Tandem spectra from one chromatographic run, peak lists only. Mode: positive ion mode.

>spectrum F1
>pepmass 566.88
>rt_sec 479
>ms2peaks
mz:566.50 height:32
mz:565.37 height:23
mz:565.11 height:19
mz:555.54 height:17
mz:547.46 height:33
mz:542.99 height:28
mz:498.92 height:28
mz:433.16 height:26
mz:432.90 height:17
mz:431.93 height:35
mz:430.91 height:63
mz:363.93 height:32
mz:362.92 height:100
mz:321.49 height:34
mz:299.19 height:32
mz:279.41 height:31
mz:264.52 height:25
mz:262.77 height:18
mz:226.95 height:38
mz:158.97 height:60
mz:135.06 height:28
//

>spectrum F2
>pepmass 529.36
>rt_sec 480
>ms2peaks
mz:529.54 height:8
mz:529.50 height:8
mz:529.37 height:100
mz:527.33 height:12
mz:525.32 height:6
mz:502.03 height:4
mz:491.24 height:4
mz:467.22 height:7
mz:467.18 height:10
mz:464.73 height:10
mz:443.57 height:9
mz:439.36 height:6
mz:430.93 height:7
mz:424.91 height:8
mz:420.88 height:8
mz:414.78 height:7
mz:362.93 height:6
mz:334.55 height:3
mz:294.94 height:7
mz:273.18 height:10
mz:242.92 height:11
mz:234.24 height:3
mz:229.07 height:5
mz:226.95 height:7
mz:226.51 height:11
mz:218.91 height:8
mz:119.31 height:3
mz:105.88 height:5
//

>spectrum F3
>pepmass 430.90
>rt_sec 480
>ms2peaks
mz:429.22 height:12
mz:394.28 height:11
mz:362.92 height:48
mz:345.99 height:4
mz:294.95 height:9
mz:287.87 height:26
mz:227.95 height:20
mz:227.63 height:8
mz:227.08 height:7
mz:226.95 height:100
mz:219.37 height:35
mz:158.96 height:24
mz:93.31 height:40
//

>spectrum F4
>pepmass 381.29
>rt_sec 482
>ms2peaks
mz:381.30 height:100
mz:381.18 height:8
mz:369.04 height:7
mz:346.60 height:9
mz:341.95 height:11
mz:341.08 height:8
mz:333.27 height:10
mz:332.82 height:12
mz:243.94 height:11
mz:226.95 height:9
mz:220.86 height:6
mz:210.71 height:4
mz:203.06 height:10
mz:200.86 height:8
mz:188.67 height:10
mz:185.86 height:1
//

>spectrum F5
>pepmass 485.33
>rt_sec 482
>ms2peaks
mz:485.34 height:100
mz:485.29 height:6
mz:485.11 height:17
mz:483.31 height:15
mz:482.30 height:13
mz:466.31 height:14
mz:452.30 height:6
mz:444.26 height:12
mz:342.28 height:3
mz:307.44 height:2
mz:262.88 height:15
mz:260.04 height:18
mz:250.13 height:7
mz:226.96 height:7
mz:219.59 height:13
mz:218.92 height:8
mz:216.93 height:14
//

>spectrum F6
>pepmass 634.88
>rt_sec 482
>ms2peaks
mz:635.26 height:26
mz:635.15 height:27
mz:634.53 height:31
mz:634.48 height:26
mz:631.71 height:28
mz:631.45 height:38
mz:597.89 height:54
mz:566.90 height:29
mz:566.80 height:26
mz:531.41 height:29
mz:527.79 height:32
mz:498.90 height:80
mz:496.14 height:25
mz:436.32 height:25
mz:430.90 height:37
mz:391.29 height:37
mz:387.25 height:25
mz:362.93 height:100
mz:331.59 height:39
mz:316.18 height:33
mz:313.20 height:36
mz:310.32 height:38
mz:277.17 height:45
mz:269.24 height:36
mz:258.99 height:46
mz:226.95 height:35
mz:197.69 height:44
mz:158.96 height:49
//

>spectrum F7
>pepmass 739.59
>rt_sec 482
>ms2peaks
mz:739.53 height:30
mz:737.73 height:23
mz:737.52 height:21
mz:737.39 height:21
mz:736.48 height:15
mz:735.50 height:22
mz:735.43 height:21
mz:695.83 height:16
mz:655.16 height:25
mz:634.88 height:26
mz:603.73 height:10
mz:483.28 height:29
mz:445.19 height:21
mz:430.93 height:23
mz:418.59 height:29
mz:411.50 height:17
mz:385.22 height:8
mz:381.42 height:6
mz:381.30 height:100
mz:362.93 height:24
mz:297.94 height:10
mz:294.95 height:22
mz:227.96 height:28
mz:226.95 height:35
mz:158.97 height:36
//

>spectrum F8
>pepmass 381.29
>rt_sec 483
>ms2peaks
mz:381.43 height:19
mz:381.30 height:100
mz:379.16 height:12
mz:374.49 height:6
mz:364.59 height:8
mz:341.46 height:15
mz:325.52 height:13
mz:315.27 height:4
mz:270.61 height:18
mz:265.85 height:15
mz:259.81 height:2
mz:248.36 height:7
mz:243.54 height:4
mz:242.00 height:6
mz:239.39 height:6
mz:239.13 height:3
mz:223.14 height:8
mz:187.33 height:9
mz:174.93 height:12
mz:163.97 height:10
mz:141.03 height:13
mz:81.04 height:11
//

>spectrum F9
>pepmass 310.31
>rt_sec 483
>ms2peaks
mz:310.31 height:100
mz:293.27 height:26
mz:272.87 height:16
mz:268.27 height:26
mz:234.63 height:3
mz:214.93 height:24
mz:172.68 height:17
mz:165.16 height:28
mz:137.36 height:20
mz:137.13 height:23
mz:117.28 height:13
mz:106.95 height:31
mz:98.12 height:6
//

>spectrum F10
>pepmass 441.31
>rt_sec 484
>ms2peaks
mz:441.32 height:100
mz:441.19 height:15
mz:439.30 height:14
mz:439.23 height:10
mz:423.38 height:10
mz:379.97 height:17
mz:375.69 height:10
mz:373.83 height:11
mz:373.24 height:16
mz:371.21 height:14
mz:370.94 height:14
mz:363.92 height:9
mz:291.52 height:12
mz:271.84 height:3
mz:252.56 height:11
mz:245.72 height:3
mz:240.92 height:11
mz:234.17 height:12
mz:226.95 height:12
mz:210.33 height:10
//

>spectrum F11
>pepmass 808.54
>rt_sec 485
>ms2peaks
mz:808.60 height:41
mz:808.54 height:100
mz:806.96 height:34
mz:806.39 height:52
mz:771.83 height:28
mz:770.86 height:36
mz:723.83 height:45
mz:702.83 height:31
mz:608.86 height:26
mz:606.98 height:34
mz:540.87 height:33
mz:500.90 height:30
mz:498.91 height:43
mz:469.94 height:31
mz:459.25 height:45
mz:456.78 height:35
mz:430.91 height:45
mz:421.22 height:60
mz:420.29 height:33
mz:378.90 height:55
mz:306.26 height:34
mz:263.13 height:28
mz:262.93 height:25
mz:228.17 height:39
mz:226.95 height:61
mz:174.90 height:28
mz:146.98 height:62
mz:133.07 height:43
//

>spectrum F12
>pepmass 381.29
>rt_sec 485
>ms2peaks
mz:381.35 height:17
mz:381.30 height:100
mz:381.18 height:16
mz:381.12 height:17
mz:379.18 height:15
mz:322.31 height:16
mz:243.95 height:17
mz:226.96 height:22
mz:184.90 height:12
mz:161.02 height:14
mz:118.90 height:23
//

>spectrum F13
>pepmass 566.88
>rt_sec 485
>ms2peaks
mz:565.19 height:11
mz:563.85 height:38
mz:552.93 height:10
mz:499.35 height:27
mz:440.91 height:8
mz:431.92 height:23
mz:431.06 height:22
mz:430.91 height:85
mz:409.20 height:5
mz:385.26 height:44
mz:377.99 height:14
mz:362.93 height:100
mz:362.35 height:17
mz:361.76 height:14
mz:342.54 height:23
mz:327.24 height:35
mz:294.94 height:30
mz:226.95 height:82
mz:222.15 height:31
mz:184.88 height:31
mz:160.05 height:33
mz:158.96 height:29
mz:156.96 height:36
mz:124.33 height:35
mz:88.65 height:41
//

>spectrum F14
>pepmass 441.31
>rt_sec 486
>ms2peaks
mz:441.38 height:26
mz:441.31 height:100
mz:441.26 height:39
mz:439.25 height:24
mz:417.28 height:34
mz:294.94 height:32
mz:262.91 height:33
mz:238.90 height:29
mz:226.96 height:21
mz:191.65 height:4
mz:120.02 height:8
//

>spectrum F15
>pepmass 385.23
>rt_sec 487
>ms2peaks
mz:385.59 height:7
mz:385.23 height:100
mz:385.20 height:10
mz:383.45 height:9
mz:383.29 height:8
mz:383.20 height:8
mz:383.16 height:9
mz:382.54 height:8
mz:382.30 height:9
mz:382.10 height:7
mz:381.57 height:7
mz:379.29 height:5
mz:376.36 height:6
mz:349.90 height:8
mz:349.17 height:5
mz:343.10 height:8
mz:329.69 height:4
mz:320.87 height:6
mz:317.91 height:5
mz:313.94 height:8
mz:301.66 height:5
mz:277.29 height:6
mz:243.04 height:6
mz:155.08 height:8
mz:144.98 height:8
mz:138.05 height:10
mz:111.91 height:9
mz:110.02 height:6
//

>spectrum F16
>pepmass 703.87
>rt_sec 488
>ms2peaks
mz:703.64 height:35
mz:703.56 height:25
mz:689.60 height:42
mz:687.48 height:45
mz:656.76 height:47
mz:655.46 height:61
mz:636.88 height:33
mz:634.89 height:38
mz:566.89 height:96
mz:503.26 height:35
mz:498.92 height:58
mz:474.35 height:25
mz:471.15 height:25
mz:446.87 height:36
mz:430.91 height:100
mz:415.28 height:36
mz:375.90 height:29
mz:373.87 height:37
mz:362.92 height:69
mz:339.10 height:46
mz:305.14 height:29
mz:294.94 height:36
mz:283.26 height:34
mz:254.14 height:34
mz:249.14 height:25
mz:226.95 height:24
mz:158.97 height:74
mz:90.97 height:36
//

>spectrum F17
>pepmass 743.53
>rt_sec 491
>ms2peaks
mz:740.60 height:10
mz:739.67 height:11
mz:726.43 height:18
mz:676.45 height:9
mz:672.82 height:11
mz:670.97 height:11
mz:634.85 height:15
mz:615.37 height:11
mz:559.99 height:15
mz:540.90 height:18
mz:445.15 height:17
mz:409.31 height:11
mz:386.24 height:22
mz:385.91 height:12
mz:385.24 height:100
mz:382.07 height:10
mz:362.93 height:14
mz:335.45 height:9
mz:315.30 height:16
mz:270.02 height:9
mz:252.88 height:12
mz:226.96 height:16
mz:214.27 height:10
mz:195.46 height:16
mz:192.12 height:20
mz:184.68 height:19
mz:129.79 height:13
mz:99.97 height:10
//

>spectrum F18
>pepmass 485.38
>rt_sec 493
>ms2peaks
mz:485.53 height:17
mz:485.38 height:100
mz:483.22 height:33
mz:476.97 height:31
mz:385.23 height:33
mz:364.47 height:37
mz:230.94 height:23
//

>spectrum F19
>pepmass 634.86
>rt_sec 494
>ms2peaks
mz:635.14 height:37
mz:634.52 height:42
mz:634.47 height:33
mz:633.15 height:60
mz:632.43 height:50
mz:631.53 height:29
mz:631.44 height:55
mz:566.86 height:27
mz:527.51 height:25
mz:500.91 height:26
mz:499.92 height:29
mz:498.90 height:31
mz:482.49 height:34
mz:464.86 height:30
mz:447.28 height:35
mz:442.88 height:24
mz:435.14 height:22
mz:431.92 height:44
mz:430.91 height:90
mz:364.93 height:30
mz:363.96 height:21
mz:363.92 height:28
mz:362.97 height:24
mz:362.92 height:100
mz:251.13 height:36
mz:250.26 height:28
mz:226.95 height:65
mz:158.97 height:24
//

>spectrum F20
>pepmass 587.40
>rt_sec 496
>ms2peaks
mz:587.41 height:100
mz:585.64 height:16
mz:585.31 height:22
mz:572.94 height:19
mz:549.71 height:3
mz:542.94 height:8
mz:541.82 height:19
mz:429.66 height:22
mz:383.90 height:21
mz:294.93 height:21
mz:207.10 height:17
mz:158.96 height:16
mz:119.08 height:15
mz:86.02 height:5
//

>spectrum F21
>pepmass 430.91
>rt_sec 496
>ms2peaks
mz:430.83 height:15
mz:429.31 height:22
mz:428.78 height:16
mz:428.29 height:19
mz:369.79 height:8
mz:312.29 height:17
mz:294.94 height:18
mz:233.19 height:10
mz:232.28 height:10
mz:227.34 height:11
mz:226.95 height:100
mz:223.27 height:18
mz:195.06 height:26
mz:188.11 height:20
mz:164.01 height:20
mz:162.40 height:20
mz:158.97 height:19
//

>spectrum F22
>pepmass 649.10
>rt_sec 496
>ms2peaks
mz:649.39 height:38
mz:649.12 height:66
mz:647.51 height:21
mz:647.45 height:33
mz:646.65 height:34
mz:646.60 height:100
mz:646.39 height:25
mz:646.35 height:42
mz:638.87 height:34
mz:556.85 height:28
mz:515.89 height:22
mz:455.68 height:32
mz:444.86 height:33
mz:443.87 height:14
mz:430.91 height:43
mz:388.24 height:33
mz:380.40 height:15
mz:379.65 height:21
mz:378.90 height:32
mz:362.92 height:48
mz:358.83 height:26
mz:275.79 height:28
mz:264.27 height:36
mz:245.07 height:55
mz:226.95 height:48
mz:225.93 height:41
mz:184.89 height:30
mz:122.70 height:47
//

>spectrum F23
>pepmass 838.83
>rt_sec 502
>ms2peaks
mz:838.85 height:16
mz:823.69 height:20
mz:810.91 height:28
mz:799.54 height:17
mz:762.77 height:16
mz:702.86 height:43
mz:647.91 height:17
mz:634.88 height:18
mz:568.89 height:20
mz:567.89 height:16
mz:566.88 height:33
mz:452.33 height:21
mz:441.29 height:16
mz:430.91 height:73
mz:380.82 height:17
mz:362.92 height:21
mz:348.45 height:20
mz:328.95 height:21
mz:304.22 height:22
mz:301.14 height:15
mz:291.17 height:16
mz:273.17 height:15
mz:270.99 height:22
mz:252.89 height:24
mz:226.95 height:100
mz:200.95 height:22
mz:193.71 height:16
mz:158.96 height:27
//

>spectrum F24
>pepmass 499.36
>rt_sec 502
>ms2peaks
mz:499.38 height:38
mz:496.83 height:11
mz:496.32 height:15
mz:467.81 height:13
mz:430.93 height:5
mz:362.92 height:32
mz:321.07 height:4
mz:320.86 height:14
mz:294.94 height:17
mz:265.11 height:10
mz:227.17 height:5
mz:227.11 height:4
mz:227.05 height:5
mz:226.95 height:100
mz:226.16 height:5
mz:218.74 height:6
mz:188.73 height:7
mz:158.97 height:9
mz:153.52 height:5
mz:129.46 height:9
mz:110.27 height:13
mz:88.01 height:15
//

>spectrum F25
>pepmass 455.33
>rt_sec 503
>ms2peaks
mz:455.39 height:35
mz:455.33 height:100
mz:453.80 height:36
mz:448.95 height:33
mz:428.22 height:23
mz:423.62 height:28
mz:387.24 height:24
mz:363.83 height:17
mz:184.90 height:33
mz:182.89 height:25
//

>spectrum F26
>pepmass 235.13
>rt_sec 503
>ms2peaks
mz:235.14 height:100
mz:235.09 height:31
mz:233.14 height:33
mz:218.16 height:52
mz:194.13 height:48
mz:172.58 height:40
mz:121.04 height:51
mz:85.46 height:49
//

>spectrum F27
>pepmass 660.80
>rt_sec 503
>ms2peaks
mz:658.40 height:36
mz:657.84 height:86
mz:644.23 height:36
mz:626.30 height:14
mz:615.73 height:100
mz:524.82 height:54
mz:508.29 height:54
mz:479.80 height:41
mz:458.96 height:88
mz:435.12 height:30
mz:383.14 height:27
mz:363.19 height:80
mz:274.47 height:9
mz:252.87 height:61
mz:226.96 height:61
mz:216.92 height:73
mz:181.50 height:50
mz:177.53 height:11
//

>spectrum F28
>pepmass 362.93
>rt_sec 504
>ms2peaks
mz:363.27 height:36
mz:363.19 height:18
mz:363.16 height:15
mz:361.38 height:11
mz:361.33 height:19
mz:361.26 height:14
mz:361.20 height:28
mz:360.33 height:12
mz:317.23 height:11
mz:306.92 height:11
mz:251.13 height:18
mz:249.22 height:18
mz:227.96 height:23
mz:227.73 height:13
mz:227.53 height:7
mz:227.22 height:12
mz:227.16 height:16
mz:226.95 height:100
mz:226.46 height:13
mz:161.02 height:21
mz:159.22 height:14
mz:158.96 height:80
mz:158.79 height:15
mz:135.73 height:20
mz:135.54 height:19
mz:129.34 height:2
mz:123.04 height:21
mz:119.78 height:21
//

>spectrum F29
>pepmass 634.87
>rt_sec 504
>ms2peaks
mz:633.15 height:100
mz:632.92 height:31
mz:632.60 height:23
mz:632.55 height:22
mz:632.49 height:24
mz:617.56 height:23
mz:598.89 height:25
mz:566.87 height:35
mz:513.43 height:22
mz:498.92 height:24
mz:498.89 height:31
mz:432.93 height:19
mz:430.91 height:52
mz:371.57 height:32
mz:365.92 height:23
mz:364.93 height:22
mz:362.93 height:88
mz:362.89 height:29
mz:329.24 height:24
mz:328.26 height:22
mz:264.26 height:26
mz:231.11 height:26
mz:226.97 height:26
mz:226.95 height:56
mz:226.37 height:23
mz:159.98 height:26
mz:158.96 height:22
mz:114.76 height:20
//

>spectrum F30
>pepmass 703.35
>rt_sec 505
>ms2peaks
mz:701.02 height:30
mz:700.48 height:22
mz:699.99 height:32
mz:698.08 height:24
mz:665.95 height:31
mz:659.74 height:27
mz:596.28 height:31
mz:570.90 height:33
mz:566.90 height:30
mz:498.90 height:46
mz:479.41 height:30
mz:453.44 height:20
mz:435.06 height:30
mz:432.92 height:21
mz:431.93 height:22
mz:430.92 height:100
mz:374.74 height:28
mz:370.20 height:33
mz:362.93 height:33
mz:329.24 height:30
mz:319.43 height:32
mz:294.92 height:30
mz:293.99 height:33
mz:278.69 height:28
mz:226.97 height:30
mz:226.95 height:30
mz:185.89 height:35
mz:158.97 height:41
//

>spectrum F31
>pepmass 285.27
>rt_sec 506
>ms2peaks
mz:285.28 height:53
mz:285.26 height:61
mz:285.18 height:29
mz:247.24 height:82
mz:243.12 height:71
mz:175.95 height:50
mz:150.14 height:100
mz:147.35 height:20
//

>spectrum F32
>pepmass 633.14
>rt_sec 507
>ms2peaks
mz:633.44 height:31
mz:633.26 height:26
mz:633.16 height:73
mz:633.12 height:65
mz:631.51 height:24
mz:631.44 height:39
mz:609.75 height:29
mz:608.41 height:27
mz:600.43 height:39
mz:598.90 height:33
mz:587.42 height:27
mz:500.85 height:27
mz:498.91 height:24
mz:496.78 height:24
mz:431.92 height:36
mz:431.68 height:24
mz:430.92 height:100
mz:402.84 height:39
mz:363.92 height:30
mz:362.92 height:85
mz:324.43 height:22
mz:319.55 height:26
mz:228.95 height:24
mz:226.95 height:23
mz:178.98 height:35
mz:125.92 height:22
mz:96.91 height:38
mz:90.85 height:29
//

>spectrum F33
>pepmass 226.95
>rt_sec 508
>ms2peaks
mz:227.16 height:16
mz:226.96 height:23
mz:226.71 height:29
mz:225.15 height:29
mz:225.12 height:31
mz:207.24 height:7
mz:207.13 height:37
mz:200.97 height:27
mz:186.99 height:30
mz:167.14 height:41
mz:159.97 height:51
mz:159.31 height:27
mz:159.25 height:13
mz:158.96 height:100
mz:158.93 height:36
mz:145.96 height:23
mz:136.12 height:25
mz:129.26 height:23
mz:101.07 height:32
mz:90.97 height:32
//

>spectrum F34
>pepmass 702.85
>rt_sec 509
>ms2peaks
mz:702.98 height:18
mz:702.84 height:23
mz:700.96 height:21
mz:699.73 height:26
mz:699.47 height:18
mz:634.88 height:20
mz:631.39 height:28
mz:599.40 height:33
mz:589.49 height:23
mz:566.90 height:45
mz:504.98 height:26
mz:498.91 height:23
mz:497.63 height:21
mz:438.19 height:17
mz:430.97 height:25
mz:430.91 height:100
mz:407.20 height:19
mz:393.33 height:24
mz:362.93 height:42
mz:352.34 height:25
mz:333.76 height:24
mz:294.95 height:27
mz:255.23 height:24
mz:226.95 height:32
mz:160.01 height:21
mz:158.96 height:35
mz:122.85 height:22
mz:90.98 height:28
//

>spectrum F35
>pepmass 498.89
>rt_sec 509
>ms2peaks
mz:496.31 height:21
mz:495.79 height:25
mz:483.27 height:24
mz:430.92 height:49
mz:391.02 height:19
mz:388.85 height:5
mz:385.11 height:16
mz:367.92 height:5
mz:363.78 height:11
mz:363.69 height:5
mz:363.52 height:7
mz:363.13 height:10
mz:362.93 height:44
mz:294.95 height:22
mz:233.97 height:3
mz:226.95 height:100
mz:182.24 height:21
mz:158.97 height:14
mz:85.85 height:20
//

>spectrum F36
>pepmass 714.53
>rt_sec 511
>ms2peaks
mz:714.70 height:25
mz:714.55 height:100
mz:714.41 height:28
mz:712.68 height:33
mz:712.58 height:40
mz:712.01 height:44
mz:711.56 height:52
mz:711.48 height:24
mz:710.49 height:31
mz:694.67 height:27
mz:691.63 height:39
mz:606.51 height:33
mz:580.77 height:26
mz:578.84 height:33
mz:511.88 height:41
mz:478.19 height:45
mz:448.30 height:62
mz:447.29 height:92
mz:430.91 height:37
mz:361.77 height:24
mz:344.17 height:29
mz:306.90 height:29
mz:294.94 height:28
mz:265.25 height:37
mz:261.12 height:28
mz:250.18 height:36
mz:249.19 height:44
mz:110.10 height:33
//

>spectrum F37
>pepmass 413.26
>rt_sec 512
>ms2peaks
mz:413.64 height:14
mz:413.29 height:30
mz:413.26 height:100
mz:413.19 height:25
mz:411.30 height:17
mz:411.10 height:12
mz:408.10 height:23
mz:371.15 height:4
mz:343.12 height:31
mz:329.24 height:18
mz:299.20 height:32
mz:200.95 height:33
//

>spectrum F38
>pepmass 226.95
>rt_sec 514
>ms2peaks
mz:200.98 height:39
mz:195.14 height:37
mz:187.08 height:23
mz:163.96 height:30
mz:160.96 height:30
mz:158.96 height:100
mz:143.96 height:25
mz:131.95 height:27
mz:123.93 height:12
mz:116.79 height:4
//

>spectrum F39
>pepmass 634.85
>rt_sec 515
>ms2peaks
mz:634.53 height:18
mz:633.30 height:16
mz:633.15 height:20
mz:632.41 height:19
mz:631.44 height:26
mz:619.63 height:16
mz:609.09 height:23
mz:587.39 height:20
mz:567.89 height:20
mz:498.90 height:32
mz:431.93 height:21
mz:430.91 height:100
mz:363.94 height:28
mz:362.93 height:70
mz:362.64 height:18
mz:294.94 height:23
mz:291.50 height:19
mz:287.39 height:18
mz:228.94 height:18
mz:226.95 height:52
mz:211.89 height:23
mz:194.20 height:17
mz:174.07 height:19
mz:158.96 height:41
mz:130.96 height:23
mz:127.53 height:17
mz:105.07 height:18
mz:93.72 height:24
//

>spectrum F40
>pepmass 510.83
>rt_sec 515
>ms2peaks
mz:510.84 height:82
mz:510.69 height:12
mz:509.25 height:43
mz:508.33 height:42
mz:501.58 height:17
mz:485.27 height:87
mz:477.83 height:17
mz:466.67 height:35
mz:466.05 height:48
mz:463.23 height:100
mz:442.90 height:72
mz:388.85 height:80
mz:377.38 height:17
mz:242.92 height:52
mz:226.96 height:78
mz:135.68 height:32
mz:118.28 height:8
mz:75.74 height:68
//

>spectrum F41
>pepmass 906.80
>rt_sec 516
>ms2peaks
mz:903.89 height:36
mz:903.75 height:24
mz:890.06 height:24
mz:838.85 height:36
mz:770.87 height:56
mz:770.86 height:45
mz:703.85 height:26
mz:702.90 height:32
mz:702.85 height:49
mz:634.87 height:30
mz:624.85 height:26
mz:583.85 height:24
mz:567.87 height:34
mz:467.01 height:26
mz:439.23 height:24
mz:439.18 height:27
mz:430.92 height:54
mz:364.88 height:24
mz:362.93 height:58
mz:292.75 height:32
mz:277.08 height:26
mz:268.95 height:26
mz:239.17 height:25
mz:235.19 height:30
mz:226.95 height:100
mz:158.96 height:50
mz:156.12 height:34
mz:119.75 height:24
//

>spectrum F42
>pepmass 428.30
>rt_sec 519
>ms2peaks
mz:428.35 height:11
mz:428.26 height:14
mz:425.33 height:10
mz:423.80 height:6
mz:363.12 height:11
mz:362.92 height:23
mz:361.33 height:33
mz:360.32 height:56
mz:346.06 height:14
mz:316.22 height:8
mz:294.98 height:10
mz:294.92 height:8
mz:278.48 height:5
mz:237.04 height:13
mz:227.95 height:12
mz:226.95 height:100
mz:218.34 height:14
mz:214.99 height:13
mz:210.91 height:9
mz:198.01 height:17
mz:195.46 height:15
mz:158.96 height:10
mz:153.51 height:12
mz:127.39 height:13
mz:115.56 height:12
mz:90.98 height:19
mz:81.94 height:2
mz:77.09 height:10
//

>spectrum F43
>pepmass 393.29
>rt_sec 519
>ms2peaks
mz:393.36 height:7
mz:393.30 height:100
mz:393.24 height:9
mz:393.16 height:12
mz:391.23 height:7
mz:384.09 height:14
mz:353.80 height:13
mz:348.96 height:14
mz:338.33 height:17
mz:300.44 height:7
mz:267.95 height:16
mz:167.04 height:12
mz:166.57 height:16
mz:163.72 height:2
mz:159.23 height:2
mz:150.03 height:17
mz:149.02 height:37
mz:110.37 height:16
mz:78.56 height:8
//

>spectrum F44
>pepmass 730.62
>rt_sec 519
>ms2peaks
mz:730.82 height:20
mz:730.75 height:17
mz:728.99 height:21
mz:686.44 height:29
mz:650.93 height:17
mz:627.33 height:19
mz:601.84 height:16
mz:472.48 height:18
mz:462.91 height:17
mz:394.32 height:22
mz:394.30 height:16
mz:393.30 height:100
mz:370.89 height:20
mz:366.75 height:30
mz:360.33 height:19
mz:352.82 height:16
mz:337.11 height:27
mz:321.86 height:15
mz:298.01 height:23
mz:294.94 height:17
mz:281.18 height:19
mz:252.87 height:19
mz:242.41 height:24
mz:226.95 height:70
mz:216.92 height:14
mz:209.19 height:20
mz:184.89 height:15
mz:79.05 height:23
//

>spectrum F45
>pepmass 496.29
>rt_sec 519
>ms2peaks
mz:496.39 height:8
mz:496.32 height:16
mz:494.28 height:12
mz:479.47 height:10
mz:464.26 height:13
mz:457.12 height:11
mz:430.92 height:12
mz:409.14 height:14
mz:363.93 height:14
mz:362.92 height:25
mz:361.32 height:10
mz:360.48 height:7
mz:360.32 height:28
mz:300.58 height:2
mz:294.94 height:24
mz:236.09 height:9
mz:233.59 height:13
mz:227.96 height:10
mz:226.95 height:100
mz:223.87 height:12
mz:220.36 height:15
mz:203.50 height:8
mz:184.89 height:9
mz:168.59 height:13
mz:158.96 height:14
mz:124.05 height:11
mz:88.19 height:18
mz:74.83 height:13
//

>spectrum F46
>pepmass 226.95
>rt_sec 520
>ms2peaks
mz:227.14 height:44
mz:226.94 height:49
mz:210.51 height:5
mz:186.98 height:40
mz:158.97 height:100
mz:151.15 height:46
mz:76.27 height:41
//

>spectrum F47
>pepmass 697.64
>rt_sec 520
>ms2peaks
mz:697.55 height:14
mz:695.50 height:12
mz:695.01 height:18
mz:681.56 height:15
mz:654.74 height:13
mz:633.44 height:11
mz:631.44 height:15
mz:631.12 height:15
mz:566.88 height:12
mz:565.14 height:13
mz:498.89 height:17
mz:440.85 height:20
mz:430.92 height:12
mz:362.34 height:15
mz:361.39 height:16
mz:361.33 height:40
mz:360.33 height:100
mz:360.26 height:11
mz:350.92 height:12
mz:309.30 height:12
mz:305.16 height:16
mz:295.87 height:11
mz:265.96 height:14
mz:226.95 height:30
mz:223.46 height:16
mz:216.69 height:13
mz:158.96 height:18
mz:153.14 height:11
//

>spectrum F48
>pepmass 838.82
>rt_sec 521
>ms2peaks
mz:838.74 height:39
mz:772.56 height:25
mz:772.55 height:28
mz:771.86 height:29
mz:766.53 height:32
mz:704.61 height:25
mz:703.87 height:29
mz:702.86 height:100
mz:645.22 height:30
mz:636.87 height:28
mz:634.87 height:61
mz:566.88 height:37
mz:498.90 height:53
mz:430.91 height:44
mz:368.97 height:30
mz:362.92 height:38
mz:311.02 height:30
mz:307.26 height:25
mz:294.94 height:28
mz:278.18 height:32
mz:226.95 height:81
mz:226.91 height:32
mz:216.92 height:30
mz:158.96 height:61
mz:147.56 height:35
mz:132.98 height:31
mz:124.84 height:39
mz:85.23 height:40
//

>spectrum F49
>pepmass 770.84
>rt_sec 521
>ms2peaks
mz:768.07 height:22
mz:733.31 height:27
mz:705.67 height:26
mz:704.63 height:22
mz:703.68 height:21
mz:593.83 height:23
mz:582.88 height:26
mz:567.90 height:22
mz:566.89 height:67
mz:566.70 height:20
mz:505.34 height:66
mz:499.90 height:26
mz:498.90 height:100
mz:431.90 height:22
mz:430.91 height:92
mz:424.13 height:20
mz:414.28 height:24
mz:383.17 height:19
mz:363.93 height:21
mz:362.93 height:37
mz:356.87 height:20
mz:330.15 height:22
mz:309.18 height:23
mz:268.98 height:22
mz:242.93 height:34
mz:226.95 height:70
mz:158.97 height:35
mz:77.23 height:20
//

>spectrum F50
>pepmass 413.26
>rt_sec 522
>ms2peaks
mz:413.27 height:100
mz:411.32 height:31
mz:411.14 height:19
mz:371.17 height:19
mz:332.05 height:17
mz:284.69 height:29
mz:235.13 height:32
mz:137.68 height:24
mz:118.92 height:26
//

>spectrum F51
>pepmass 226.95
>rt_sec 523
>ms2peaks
mz:227.16 height:23
mz:226.95 height:25
mz:225.16 height:23
mz:202.97 height:10
mz:197.10 height:9
mz:160.97 height:28
mz:159.05 height:9
mz:158.96 height:100
mz:151.12 height:27
mz:84.66 height:25
mz:84.01 height:11
//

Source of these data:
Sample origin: Homo sapiens
Mass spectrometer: maXis
Preparation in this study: Skin swabs extracted in 50% ethanol, analysed by LC-MS/MS on a Bruker maXis qTOF.
Time: day 1
Material: facial skin swab
Project: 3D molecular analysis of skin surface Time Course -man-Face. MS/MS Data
